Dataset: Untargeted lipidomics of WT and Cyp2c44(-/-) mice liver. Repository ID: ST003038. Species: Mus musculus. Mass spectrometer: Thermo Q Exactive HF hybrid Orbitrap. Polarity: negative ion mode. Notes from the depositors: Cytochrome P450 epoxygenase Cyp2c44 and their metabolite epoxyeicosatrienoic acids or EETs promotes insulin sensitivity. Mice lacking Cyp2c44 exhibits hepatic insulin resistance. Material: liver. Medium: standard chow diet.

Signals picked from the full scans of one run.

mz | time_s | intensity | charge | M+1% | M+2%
265.1486 | 172 | 2.8e5 | 1 | 14 | -
323.2240 | 172 | 2.4e5 | 1 | 22 | -
279.1974 | 175 | 1.9e5 | 1 | 19 | -
257.0494 | 175 | 1.7e5 | - | - | -
357.2084 | 175 | 1.1e5 | 1 | 26 | -
327.2552 | 178 | 3.2e5 | 1 | 21 | -
269.2128 | 179 | 3.2e5 | 1 | 19 | -
459.2320 | 179 | 1.6e5 | 1 | 31 | -
309.2085 | 180 | 9.3e5 | 1 | 20 | -
562.9574 | 181 | 2.4e5 | 1 | 12 | -
215.1657 | 182 | 1.2e5 | - | - | -
239.1659 | 182 | 1.0e5 | - | - | -
267.1607 | 182 | 1.0e5 | - | - | -
369.2656 | 184 | 2.1e5 | 1 | 26 | -
403.1531 | 186 | 1.9e5 | 1 | 25 | 33
430.1725 | 186 | 1.7e5 | 1 | 18 | -
413.1827 | 188 | 9.3e5 | 1 | 23 | -
293.2132 | 188 | 6.9e5 | 1 | 20 | -
363.2554 | 188 | 5.0e5 | 1 | 25 | -
337.2397 | 188 | 4.3e5 | 1 | 24 | -
481.1700 | 188 | 3.5e5 | 1 | 25 | -
527.1598 | 188 | 3.3e5 | 1 | 33 | -
437.2918 | 188 | 1.8e5 | 1 | 27 | -
408.2225 | 189 | 9.8e5 | 1 | 25 | 3
212.9114 | 189 | 9.5e4 | - | - | -
384.2226 | 190 | 4.1e5 | 1 | 27 | -
325.2395 | 191 | 7.6e5 | 1 | 20 | -
399.2761 | 191 | 1.7e5 | 1 | 27 | -
315.2550 | 192 | 3.7e5 | 1 | 21 | -
291.1974 | 193 | 1.7e5 | 1 | 24 | -
483.3127 | 194 | 1.1e6 | 1 | 33 | 12
610.3153 | 194 | 5.1e5 | 1 | 33 | -
315.1975 | 194 | 1.6e5 | 1 | 22 | 33
333.2083 | 194 | 1.4e5 | - | - | -
373.2393 | 196 | 9.5e4 | - | - | -
643.2892 | 197 | 1.7e5 | 1 | 37 | -
654.3031 | 197 | 1.1e5 | 1 | 36 | -
295.2287 | 201 | 1.3e6 | 1 | 19 | -
225.0134 | 201 | 1.5e5 | - | - | -
522.2633 | 202 | 9.2e5 | 1 | 29 | 6
562.3153 | 202 | 3.9e5 | 1 | 27 | -
566.2503 | 205 | 1.1e5 | - | - | -
233.1550 | 208 | 1.0e6 | 1 | 17 | -
610.3150 | 208 | 1.7e5 | 1 | 31 | -
361.2394 | 209 | 7.2e5 | 1 | 25 | -
544.2689 | 209 | 6.3e5 | 1 | 28 | 5
474.2631 | 209 | 2.4e5 | - | - | -
317.2130 | 210 | 1.4e6 | 1 | 21 | 2
595.2894 | 210 | 1.1e5 | 1 | 39 | -
586.3154 | 211 | 1.4e6 | 1 | 29 | 7
568.2683 | 211 | 1.3e6 | 1 | 31 | 7
311.1698 | 211 | 2.5e5 | 1 | 20 | -
363.2553 | 211 | 1.8e5 | 1 | 26 | -
419.2202 | 211 | 1.1e5 | - | - | -
241.1813 | 212 | 1.2e5 | - | - | -
522.2633 | 215 | 4.2e5 | 1 | 29 | -
389.2705 | 215 | 1.6e5 | 1 | 39 | -
309.1748 | 215 | 1.2e5 | - | - | -
562.3153 | 216 | 1.5e6 | 1 | 30 | 6
360.2223 | 216 | 5.5e5 | 1 | 23 | -
339.2550 | 216 | 3.4e5 | 1 | 20 | -
321.2207 | 216 | 2.3e5 | 1 | 17 | -
271.0648 | 216 | 1.8e5 | - | - | -
331.2288 | 216 | 1.1e5 | - | - | -
578.2891 | 217 | 4.8e5 | 1 | 33 | 8
475.3071 | 217 | 4.0e5 | 1 | 32 | -
459.2318 | 217 | 2.2e5 | 1 | 29 | -
283.2285 | 217 | 1.2e5 | - | - | -
429.3015 | 217 | 1.1e5 | 1 | 30 | -
515.3021 | 217 | 9.6e4 | - | - | -
319.2287 | 218 | 9.6e5 | 1 | 23 | -
555.2733 | 218 | 4.1e5 | 1 | 30 | -
341.2706 | 218 | 1.4e5 | 1 | 21 | -
311.1430 | 220 | 1.0e6 | 1 | 19 | 31
275.1657 | 220 | 6.1e5 | 1 | 16 | -
443.1540 | 220 | 2.5e5 | 1 | 36 | -
442.1460 | 220 | 2.4e5 | - | - | -
379.2058 | 220 | 1.9e5 | 1 | 25 | 30
411.2162 | 220 | 1.6e5 | - | - | -
405.2289 | 221 | 2.7e5 | 1 | 20 | -
612.9541 | 221 | 1.7e5 | - | - | -
325.2183 | 221 | 1.1e5 | - | - | -
395.1997 | 221 | 1.0e5 | - | - | -
619.2893 | 222 | 1.3e6 | 1 | 35 | 7
552.2737 | 222 | 1.9e5 | 1 | 31 | -
570.2835 | 222 | 1.4e5 | 1 | 29 | -
474.2632 | 223 | 6.6e5 | 1 | 27 | -
544.2688 | 223 | 3.3e5 | 1 | 30 | -
497.2741 | 223 | 1.3e5 | - | - | -
464.2923 | 224 | 1.5e5 | 1 | 29 | -
248.9608 | 224 | 1.5e5 | - | - | -
359.2237 | 226 | 9.0e5 | - | - | -
363.2160 | 227 | 3.1e5 | 1 | 21 | -
378.1514 | 227 | 1.2e5 | 1 | 40 | -
512.2998 | 228 | 1.0e6 | 1 | 30 | 5
341.2131 | 228 | 1.0e6 | 1 | 26 | -
395.1538 | 228 | 5.6e5 | 1 | 26 | -
394.1461 | 228 | 4.0e5 | - | - | -
337.2395 | 228 | 2.7e5 | 1 | 20 | -
409.2967 | 228 | 2.4e5 | 1 | 28 | -
